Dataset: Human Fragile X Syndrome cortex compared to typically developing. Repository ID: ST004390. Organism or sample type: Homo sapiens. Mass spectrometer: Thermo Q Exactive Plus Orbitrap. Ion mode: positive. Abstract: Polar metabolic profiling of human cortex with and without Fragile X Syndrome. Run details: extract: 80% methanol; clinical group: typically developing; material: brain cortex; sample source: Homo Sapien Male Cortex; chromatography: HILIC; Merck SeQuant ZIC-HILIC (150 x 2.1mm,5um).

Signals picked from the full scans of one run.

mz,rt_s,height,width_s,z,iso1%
279.134,235,8.4e4,36,-,-
393.297,235,7.1e4,16,-,-
241.180,235,6.8e4,84,-,-
224.066,235,5.7e4,10,-,-
183.149,235,5.5e4,35,-,-
423.130,235,5.3e4,15,-,-
118.082,235,5.1e4,36,-,-
141.102,235,4.5e4,10,-,-
305.085,235,4.5e4,12,-,-
186.222,235,4.4e4,12,-,-
343.197,235,4.3e4,10,-,-
176.020,235,4.0e4,15,-,-
334.112,235,3.8e4,10,-,-
189.123,237,7.2e5,26,1,10
558.560,237,4.3e5,6,-,-
134.027,237,3.9e5,6,-,-
264.268,237,1.8e5,9,-,-
118.123,237,1.3e5,41,-,-
240.142,237,1.2e5,78,-,-
298.108,237,1.1e5,25,-,-
124.039,237,1.1e5,36,-,-
313.133,237,6.7e4,28,-,-
215.094,237,5.3e4,51,-,-
149.060,237,5.0e4,9,-,-
251.071,237,4.4e4,9,-,-
609.359,237,3.6e4,12,-,-
193.095,238,8.3e4,40,-,-
366.148,238,6.4e4,57,-,-
217.107,238,5.4e4,52,-,-
417.215,238,4.9e4,19,-,-
420.331,238,3.9e4,7,-,-
242.113,239,1.3e5,52,-,-
156.998,239,1.2e5,20,-,-
213.094,239,8.9e4,75,-,-
120.066,239,6.6e4,32,-,-
290.142,239,5.8e4,20,-,-
663.452,239,5.2e4,28,-,-
209.102,241,3.2e5,62,-,-
423.260,241,1.6e5,35,-,-
261.121,241,1.2e5,26,-,-
172.133,241,1.1e5,46,-,-
102.055,241,9.1e4,45,-,-
357.213,241,8.9e4,43,-,-
136.076,241,8.0e4,39,-,-
310.085,241,6.1e4,22,-,-
251.054,241,6.0e4,23,-,-
314.269,241,5.5e4,36,-,-
254.159,241,3.9e4,10,-,-
269.161,242,6.9e5,39,1,15
243.103,242,4.7e5,32,-,-
119.086,242,4.7e5,14,-,-
72.081,242,4.0e5,65,-,-
150.112,242,3.3e5,22,-,-
313.085,242,2.8e5,32,-,-
198.128,242,1.6e5,12,-,-
129.048,242,1.4e5,29,-,-
295.069,242,1.3e5,30,-,-
286.176,242,1.3e5,22,-,-
417.376,242,1.3e5,78,-,-
284.294,242,1.2e5,14,-,-
212.086,242,1.0e5,30,-,-
236.091,242,8.5e4,20,-,-
151.087,242,6.5e4,40,-,-
146.009,242,5.7e4,20,-,-
252.048,242,4.4e4,29,-,-
219.134,244,6.7e5,33,-,-
180.069,244,1.2e5,16,-,-
122.027,244,5.2e4,49,-,-
346.073,244,5.1e4,13,-,-
258.074,245,4.7e5,38,-,-
74.072,245,1.9e5,10,-,-
444.404,245,1.8e5,7,-,-
504.265,245,1.2e5,22,1,42
110.072,245,1.1e5,101,-,-
222.116,245,8.8e4,22,-,-
128.143,245,8.3e4,9,-,-
229.170,245,8.2e4,16,-,-
246.133,245,7.4e4,32,-,-
238.107,245,7.3e4,39,-,-
245.165,245,7.0e4,14,-,-
383.228,245,5.0e4,20,-,-
171.109,245,4.8e4,16,-,-
172.112,247,4.0e5,10,-,-
243.185,247,2.7e5,9,-,-
137.107,247,2.3e5,17,-,-
254.102,247,1.7e5,32,-,-
124.076,247,1.1e5,58,-,-
144.138,247,1.0e5,91,-,-
289.121,247,6.7e4,42,-,-
126.066,247,6.6e4,32,-,-
163.075,247,5.3e4,10,-,-
76.076,247,5.1e4,67,-,-
136.112,247,5.1e4,28,-,-
251.106,247,4.8e4,23,-,-
211.200,247,4.6e4,16,-,-
439.193,247,3.9e4,13,-,-
269.101,248,2.2e5,20,-,-
513.219,248,1.1e5,20,-,-
492.170,248,1.1e5,22,-,-
507.183,248,1.1e5,14,-,-
479.191,248,1.0e5,23,-,-
220.151,248,9.4e4,40,-,-
354.140,248,8.2e4,19,-,-
290.036,248,8.0e4,22,-,-
220.083,248,7.7e4,32,-,-
208.097,248,6.5e4,30,-,-
191.164,248,6.1e4,20,-,-
212.128,248,4.3e4,14,-,-
197.128,248,3.4e4,16,-,-
125.071,250,4.0e5,29,-,-
169.097,250,3.8e5,23,-,-
187.108,250,2.2e5,26,-,-
369.149,250,8.5e4,29,-,-
108.045,250,6.6e4,19,-,-
280.162,251,1.1e5,145,-,-
338.091,251,7.1e4,32,-,-
372.077,251,6.8e4,27,-,-
257.149,251,5.7e4,41,-,-
179.130,251,4.5e4,10,-,-
138.043,252,1.6e5,20,-,-
227.102,252,1.5e5,54,-,-
355.050,252,1.3e5,16,-,-
529.165,252,1.2e5,10,-,-
523.129,252,1.1e5,13,-,-
461.210,252,9.3e4,25,-,-
220.100,252,8.5e4,32,-,-
277.074,252,7.6e4,9,-,-
98.024,252,4.8e4,7,-,-
291.031,252,4.8e4,10,-,-
110.035,252,4.8e4,9,-,-
289.033,254,6.0e5,23,-,-
258.110,254,3.6e5,23,-,-
260.160,254,3.2e5,42,-,-
324.091,254,2.7e5,37,-,-
498.205,254,1.7e5,23,-,-
233.067,254,1.6e5,16,-,-
180.102,254,1.5e5,43,-,-
220.136,254,1.5e5,22,-,-
214.144,254,1.3e5,40,-,-
149.046,254,9.1e4,35,-,-
86.006,254,8.1e4,29,-,-
97.029,254,6.5e4,22,-,-
130.123,254,6.1e4,39,-,-
219.174,254,6.0e4,20,-,-
244.104,254,5.6e4,14,-,-
297.155,254,5.5e4,16,-,-
160.043,255,6.8e5,38,1,8
100.112,255,6.0e5,50,-,-
90.092,255,5.5e5,6,-,-
220.127,255,3.9e5,30,-,-
296.135,255,3.4e5,14,-,-
212.103,255,2.0e5,54,-,-
240.086,255,1.9e5,17,-,-
305.124,255,1.6e5,37,-,-
119.049,255,1.2e5,59,-,-
156.102,255,1.2e5,46,-,-
252.074,255,1.0e5,13,-,-
99.056,255,8.8e4,22,-,-
301.139,255,6.7e4,26,-,-
272.160,255,6.1e4,10,-,-
260.072,255,4.6e4,25,-,-
339.264,255,3.8e4,10,-,-
90.055,257,6.2e5,20,-,-
112.051,257,5.6e5,27,-,-
119.086,257,4.4e5,13,-,-
220.132,257,1.8e5,48,-,-
114.037,257,1.7e5,40,-,-
185.100,257,1.5e5,29,-,-
81.045,257,1.3e5,38,-,-
193.122,257,7.0e4,12,-,-
290.269,257,4.8e4,9,-,-
116.062,257,4.4e4,14,-,-
188.092,258,1.3e5,43,-,-
220.097,258,8.7e4,25,-,-
196.133,258,7.9e4,30,-,-
167.081,258,7.5e4,55,-,-
349.697,258,7.5e4,20,-,-
246.145,258,7.4e4,33,-,-
289.187,258,6.9e4,27,-,-
208.043,258,6.1e4,23,-,-
199.169,258,6.0e4,14,-,-
150.038,258,4.9e4,26,-,-
148.040,258,4.6e4,13,-,-
128.107,260,9.4e4,85,-,-
241.116,260,6.3e4,35,-,-
126.055,260,5.1e4,25,-,-
98.060,260,4.8e4,9,-,-
302.196,260,4.6e4,30,-,-
364.136,261,6.7e5,13,1,13
88.040,261,1.7e5,25,-,-
247.111,261,1.4e5,19,-,-
293.074,261,1.2e5,22,-,-
405.179,261,9.1e4,42,-,-
116.034,261,8.5e4,25,-,-
323.095,261,7.9e4,36,-,-
317.116,261,7.4e4,20,-,-
127.123,261,6.5e4,7,-,-
171.146,261,6.1e4,13,-,-
183.149,261,6.1e4,26,-,-
201.123,261,5.9e4,58,-,-
